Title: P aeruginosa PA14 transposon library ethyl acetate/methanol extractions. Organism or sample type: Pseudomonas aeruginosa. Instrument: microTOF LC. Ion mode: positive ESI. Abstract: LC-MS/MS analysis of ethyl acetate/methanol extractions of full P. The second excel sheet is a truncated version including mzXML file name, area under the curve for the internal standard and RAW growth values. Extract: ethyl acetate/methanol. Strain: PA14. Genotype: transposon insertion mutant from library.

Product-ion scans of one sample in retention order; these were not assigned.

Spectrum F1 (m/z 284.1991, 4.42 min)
Large [over 50%]: 159.067 172.076 175.063 184.076 198.091
Medium [10 to 50%]: 146.060 156.080 158.060 160.075 162.056 174.057 176.072 183.068 185.084 186.059 188.070 199.099 202.084 212.106 226.123 240.136 284.201
Small [up to 10%]: 130.065 132.047 144.048 145.050 170.060 171.066 173.082 196.076 200.072 213.111 224.103 230.126 254.160 268.166

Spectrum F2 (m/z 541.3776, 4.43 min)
Large [over 50%]: 270.188 272.202
Medium [10 to 50%]: 271.189 273.208
Small [up to 10%]: 71.049 159.073 172.072 178.138 184.079 206.072 258.147 260.165 271.909 274.179 288.192 314.080 378.390 399.150 399.392 437.895

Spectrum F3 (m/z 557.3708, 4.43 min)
Large [over 50%]: 270.187 272.202
Medium [10 to 50%]: 271.186 273.206 286.182 288.197
Small [up to 10%]: 159.067 162.057 172.076 174.053 183.149 185.078 207.061 258.147 271.834 274.185 275.174 284.197 285.219 287.188 289.203 290.201 298.216 323.148 380.090 382.867 423.214 432.072 497.171 511.990

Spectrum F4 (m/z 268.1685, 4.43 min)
Large [over 50%]: 184.077 185.084
Medium [10 to 50%]: 159.069 168.081 172.077 186.090 198.090
Small [up to 10%]: 120.048 130.068 158.061 160.072 170.062 173.084 199.099 200.107 212.106

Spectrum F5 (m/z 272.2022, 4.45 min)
Large [over 50%]: 272.203
Medium [10 to 50%]: 159.070 172.077 184.077 185.083 270.187
Small [up to 10%]: 130.067 145.053 146.061 147.068 158.061 160.072 162.057 168.082 169.085 173.082 175.064 186.090 187.093 188.071 198.091 199.095 200.104 214.124

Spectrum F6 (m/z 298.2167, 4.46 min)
Large [over 50%]: 159.069 172.075 298.218
Medium [10 to 50%]: 184.076 296.201
Small [up to 10%]: 158.062 160.074 162.052 168.079 172.794 173.083 174.058 175.063 176.082 177.034 183.060 185.077 186.090 187.095 188.067 194.100 196.081 198.092 200.098 210.094 212.107 214.111 216.016 216.105 222.985 226.122 227.126 243.173 250.736 258.147 268.177

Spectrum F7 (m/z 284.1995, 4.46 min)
Large [over 50%]: 159.069 184.076 198.092
Medium [10 to 50%]: 130.069 146.061 158.061 160.074 162.055 172.078 174.058 175.065 176.068 183.071 185.083 186.058 188.071 199.095 212.107 226.126 240.137
Small [up to 10%]: 103.058 128.057 145.050 147.064 156.080 167.069 168.086 170.068 171.075 173.084 196.073 197.079 201.080 202.086 210.095 268.169

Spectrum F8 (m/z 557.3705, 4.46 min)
Large [over 50%]: 270.186 272.204 288.197
Medium [10 to 50%]: 271.188 273.204 286.181
Small [up to 10%]: 117.070 159.068 160.091 162.073 164.942 174.057 184.082 185.087 189.080 189.185 198.088 211.923 268.167 271.734 274.182 284.207 285.200 287.185 288.077 289.199 290.209 295.784 297.198 301.213 349.992 413.269 516.688 549.548

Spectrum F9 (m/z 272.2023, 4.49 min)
Large [over 50%]: 272.202
Medium [10 to 50%]: 159.069 172.076 184.077 185.083 270.187
Small [up to 10%]: 145.053 146.061 147.068 158.060 160.072 168.081 169.086 173.083 174.089 175.063 186.089 187.093 188.072 198.092 199.098 200.106

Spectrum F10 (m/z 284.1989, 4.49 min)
Large [over 50%]: 159.068 175.062 184.076 198.092
Medium [10 to 50%]: 146.060 158.061 160.075 162.055 172.075 174.055 176.073 183.068 185.082 186.058 188.069 199.096 212.110 226.123 240.138 284.198
Small [up to 10%]: 130.065 132.044 144.046 156.080 167.071 170.063 171.072 189.075 196.077 197.079 202.087 210.089 213.105 224.110 254.155 268.167

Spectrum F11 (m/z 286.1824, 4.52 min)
Large [over 50%]: 159.069 286.183
Medium [10 to 50%]: 158.061 162.056 172.077 175.063 183.069 184.076 186.085 188.071 198.092
Small [up to 10%]: 116.050 130.065 144.045 145.051 146.060 147.067 156.081 160.074 168.076 171.068 173.081 174.056 176.069 185.083 189.077 199.097 200.105 202.087 212.108 214.122 226.124 240.140 268.172 270.186 284.201

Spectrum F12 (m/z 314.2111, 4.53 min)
Large [over 50%]: 159.069 314.212
Medium [10 to 50%]: 146.060 158.064 160.072 162.060 172.074 174.054 175.060 184.071 185.081 186.092 196.072 198.087 212.110
Small [up to 10%]: 131.086 143.076 145.057 164.124 176.064 178.078 183.071 197.082 201.070 208.117 210.089 211.098 216.095 222.129 223.105 238.120 258.198 263.127 282.180 297.192 312.241

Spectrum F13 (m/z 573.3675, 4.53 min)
Large [over 50%]: 286.181 288.194
Medium [10 to 50%]: 287.187 289.200
Small [up to 10%]: 132.044 159.070 162.062 172.073 174.052 176.059 185.090 186.063 187.086 203.081 240.134 242.150 258.147 272.203 284.207 285.203 286.029 287.952 288.836 290.194 290.965 298.217 299.220 300.195 301.217 304.207 314.208 338.332 455.501 521.202 543.185 554.368

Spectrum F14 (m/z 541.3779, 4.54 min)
Large [over 50%]: 270.184 272.202
Medium [10 to 50%]: 271.190 273.203
Small [up to 10%]: 123.118 158.803 172.073 173.078 196.076 235.746 272.084 274.177 284.213 288.187 300.173 306.066 316.128 331.079 432.814 468.778 500.801 520.257

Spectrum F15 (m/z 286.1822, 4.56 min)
Large [over 50%]: 159.069 286.183
Medium [10 to 50%]: 158.061 160.074 162.056 172.076 175.063 184.076 185.083 186.085 198.092 199.096 284.200
Small [up to 10%]: 130.063 144.047 146.061 147.069 156.081 167.067 170.064 171.067 173.083 174.059 176.071 183.070 188.071 189.075 197.086 200.099 202.088 212.107 214.120 226.124 240.140 268.172 270.187

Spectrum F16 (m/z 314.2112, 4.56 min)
Large [over 50%]: 159.068 314.212
Medium [10 to 50%]: 146.061 158.065 160.074 162.056 172.078 175.062 184.077 186.089 188.072 210.089
Small [up to 10%]: 91.054 105.037 119.057 132.088 147.060 163.056 173.080 174.052 183.065 185.085 189.067 196.072 198.091 200.107 202.097 203.054 212.111 214.128 217.104 228.132 230.113 242.160 296.191 312.202

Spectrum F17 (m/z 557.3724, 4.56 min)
Large [over 50%]: 270.187 272.202 286.181
Medium [10 to 50%]: 271.188 284.201 288.195
Small [up to 10%]: 83.092 147.068 159.070 160.077 172.074 174.059 184.076 185.080 186.081 188.064 213.112 216.054 260.189 268.166 273.205 276.031 285.204 287.186 289.199 290.195 297.683 302.187 421.655 482.247

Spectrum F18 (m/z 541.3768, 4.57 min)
Large [over 50%]: 270.187 272.202
Medium [10 to 50%]: 271.188 273.207
Small [up to 10%]: 184.072 185.084

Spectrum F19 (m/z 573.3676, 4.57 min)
Large [over 50%]: 286.181 288.196
Medium [10 to 50%]: 272.203 287.188 289.185 298.219
Small [up to 10%]: 159.068 162.059 172.074 174.044 198.089 226.118 227.126 269.165 271.002 271.191 273.205 284.200 285.206 289.004 292.940 299.222 300.194 301.235 312.197 366.836 414.253 424.172 437.175 457.285

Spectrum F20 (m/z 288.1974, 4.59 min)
Large [over 50%]: 288.198
Medium [10 to 50%]: 159.069 162.056 172.076 175.064 184.077 198.092 286.182
Small [up to 10%]: 130.066 144.047 146.060 147.068 156.080 158.063 160.073 163.057 168.082 171.068 173.084 174.057 176.069 183.068 185.082 186.086 188.072 189.077 196.078 199.098 200.097 202.087 212.107 214.121 226.122 240.140 268.171 270.182

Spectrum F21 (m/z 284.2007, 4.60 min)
Large [over 50%]: 159.068 184.076 186.058 198.092 284.202
Medium [10 to 50%]: 158.061 160.074 162.056 172.077 175.063 183.067 185.083 188.071 199.098 212.108
Small [up to 10%]: 129.070 130.067 145.051 146.059 147.068 156.083 168.082 171.067 173.083 174.056 176.072 182.096 189.071 196.075 200.098 202.085 213.105 226.126 240.137 241.141 268.174

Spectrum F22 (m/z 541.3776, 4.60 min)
Large [over 50%]: 270.187 272.203
Medium [10 to 50%]: 271.188 273.206
Small [up to 10%]: 159.069 185.087

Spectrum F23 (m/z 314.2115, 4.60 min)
Large [over 50%]: 159.069 314.212
Medium [10 to 50%]: 132.044 158.056 160.074 162.063 172.076 173.078 174.062 175.064 176.071 183.063 184.075 185.085 188.071 196.076 198.091 199.097 202.085 212.105 216.091 225.046 226.119 296.204 312.203
Small [up to 10%]: 118.065 146.058 154.052 161.085 171.068 186.088 211.098 212.982 240.141 245.105 297.214

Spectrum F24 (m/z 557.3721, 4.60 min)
Large [over 50%]: 270.186 272.200
Medium [10 to 50%]: 271.192 284.203 286.182 288.195
Small [up to 10%]: 159.068 162.048 186.094 273.205 285.213 287.182 289.205 298.211 484.377

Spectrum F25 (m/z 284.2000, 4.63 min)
Large [over 50%]: 175.063 184.076 198.091
Medium [10 to 50%]: 146.062 158.060 159.069 162.057 172.077 174.055 183.069 185.084 186.057 188.071 199.093 212.107 226.122 284.197
Small [up to 10%]: 128.061 130.065 132.043 145.051 147.070 156.081 160.077 171.070 173.083 176.070 180.083 196.074 200.073 201.078 202.088 210.093 240.139 254.152 268.170

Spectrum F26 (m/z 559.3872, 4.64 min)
Large [over 50%]: 272.201
Medium [10 to 50%]: 270.189 273.204 286.182 288.199
Small [up to 10%]: 162.058 163.056 185.087 198.089 271.194 274.205 287.189 289.196 290.197 298.217

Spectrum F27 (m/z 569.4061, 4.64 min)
Large [over 50%]: 272.203 286.183 298.216
Medium [10 to 50%]: 270.186 273.201 288.195 296.198 299.221
Small [up to 10%]: 159.076 173.081 175.029 187.086 202.083 271.196 272.073 273.326 274.212 284.196 287.190 289.004 291.153 292.035 295.192 300.198 301.150 304.173 314.231 331.195 382.268 384.977 412.193 444.213 535.251

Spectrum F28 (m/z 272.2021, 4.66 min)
Large [over 50%]: 272.203
Medium [10 to 50%]: 159.069 172.076 184.077 270.185
Small [up to 10%]: 105.031 130.063 146.057 147.068 158.062 160.073 161.074 168.082 173.083 174.078 175.061 183.064 185.082 186.066 187.061 189.079 198.094 199.097 200.069 215.127

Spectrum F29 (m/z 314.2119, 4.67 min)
Large [over 50%]: 159.070 314.211
Medium [10 to 50%]: 158.060 160.074 162.055 172.073 175.063 176.071 183.069 184.076 198.090 216.102 296.202
Small [up to 10%]: 171.068 173.074 174.056 185.080 186.089 188.069 189.075 190.071 196.077 199.096 200.101 202.088 208.080 210.095 211.093 212.105 214.099 226.119 228.103 254.152 297.200 299.798 312.193

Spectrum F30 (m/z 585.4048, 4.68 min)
Large [over 50%]: 298.216
Medium [10 to 50%]: 288.196 289.196 296.203 299.222
Small [up to 10%]: 153.017 159.068 162.056 172.072 196.076 199.113 211.107 251.088 266.186 272.204 273.199 284.185 286.184 287.186 290.254 297.203 298.971 300.200 301.201 302.231 303.940 307.674 310.178 313.188 314.212 315.219 354.033 373.138 426.195 451.280 556.231

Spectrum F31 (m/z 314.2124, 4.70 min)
Large [over 50%]: 314.213
Medium [10 to 50%]: 158.060 159.068 160.073 162.055 172.076 175.061 184.075 296.202
Small [up to 10%]: 130.067 132.079 133.049 146.060 147.068 170.097 173.080 174.056 176.072 183.067 185.085 186.092 188.071 189.068 196.075 198.090 200.107 202.084 210.092 211.097 212.107 216.100 224.109 225.119 230.117 238.120 297.207

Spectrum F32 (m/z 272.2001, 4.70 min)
Large [over 50%]: 272.201
Medium [10 to 50%]: 159.068 172.076 184.076 270.186
Small [up to 10%]: 116.051 146.057 147.062 156.084 158.057 160.071 161.076 162.056 163.056 167.077 168.080 169.085 173.085 174.070 175.062 176.070 183.071 185.081 186.086 187.051 188.071 189.071 198.092 199.059 200.081 214.117 222.757 228.183 230.152 256.184 265.885

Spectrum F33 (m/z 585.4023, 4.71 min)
Large [over 50%]: 288.195 298.217
Medium [10 to 50%]: 296.204 299.218
Small [up to 10%]: 159.070 172.073 173.078 196.076 201.124 212.108 222.120 267.081 270.191 271.173 272.194 273.210 282.185 286.182 287.208 289.201 290.197 297.221 300.199 301.208 310.195 312.193 314.201 315.217 459.359 486.258

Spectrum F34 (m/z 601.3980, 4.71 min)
Large [over 50%]: 288.197 314.211
Medium [10 to 50%]: 289.200 312.193 315.217
Small [up to 10%]: 159.069 160.070 162.056 172.077 174.080 176.068 183.071 184.073 188.064 265.044 285.202 286.187 290.208 296.199 299.222 308.188 313.211 315.070 316.228 331.195 342.235 399.761 440.967 485.190

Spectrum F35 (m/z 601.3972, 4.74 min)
Large [over 50%]: 288.195 314.212
Medium [10 to 50%]: 289.199 315.219
Small [up to 10%]: 81.071 118.065 132.077 137.071 156.108 159.076 162.058 172.078 173.083 174.057 184.077 188.073 198.080 199.101 227.126 286.186 291.208 296.200 296.947 297.204 302.208 303.263 310.206 312.197 313.204 316.219 318.205 365.141 381.135 391.407 564.591 577.753

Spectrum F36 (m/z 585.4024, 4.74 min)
Large [over 50%]: 298.218
Medium [10 to 50%]: 288.197 289.198 296.200 299.217 300.211
Small [up to 10%]: 159.060 173.078 174.078 186.111 198.089 228.145 269.023 270.184 284.197 285.213 286.181 287.230 294.852 297.211 299.746 301.205 311.190 314.204 315.228 327.932 350.206 389.228 392.934 409.183 424.342 430.139 494.573 552.285 575.839

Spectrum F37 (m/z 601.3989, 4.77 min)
Large [over 50%]: 314.213
Medium [10 to 50%]: 288.198 315.217
Small [up to 10%]: 83.092 147.083 159.068 160.075 162.056 174.055 183.068 184.073 185.080 188.077 189.071 198.107 199.095 201.115 210.090 212.105 216.100 270.184 286.187 289.205 290.208 296.196 297.207 300.198 310.172 312.203 313.199 313.358 314.825 316.207 351.830 420.988 486.835

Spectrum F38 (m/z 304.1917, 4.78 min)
Large [over 50%]: 175.062 302.210
Medium [10 to 50%]: 120.047 158.057 159.067 162.056 172.075 189.088 216.119 301.193
Small [up to 10%]: 140.050 146.065 160.075 167.044 173.078 174.068 176.071 186.084 187.069 188.068 200.095 202.087 228.145 284.199

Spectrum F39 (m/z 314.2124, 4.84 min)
Large [over 50%]: 314.213
Medium [10 to 50%]: 158.060 159.068 160.073 162.055 172.076 175.063 184.076 188.071
Small [up to 10%]: 130.066 132.047 133.049 145.056 146.059 147.063 173.081 174.054 176.069 183.067 185.082 186.087 189.079 196.077 197.081 198.091 199.103 200.105 202.086 210.091 212.105 216.105 224.113 230.117 240.136 296.201 312.219

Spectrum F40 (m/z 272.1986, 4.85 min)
Large [over 50%]: 272.202
Medium [10 to 50%]: 159.070 172.078 175.062 184.075 185.083 188.073 270.187
Small [up to 10%]: 83.098 130.066 132.073 147.065 160.083 161.068 162.064 169.085 173.078 176.068 182.064 186.083 189.079 198.094 214.081 242.110 270.320
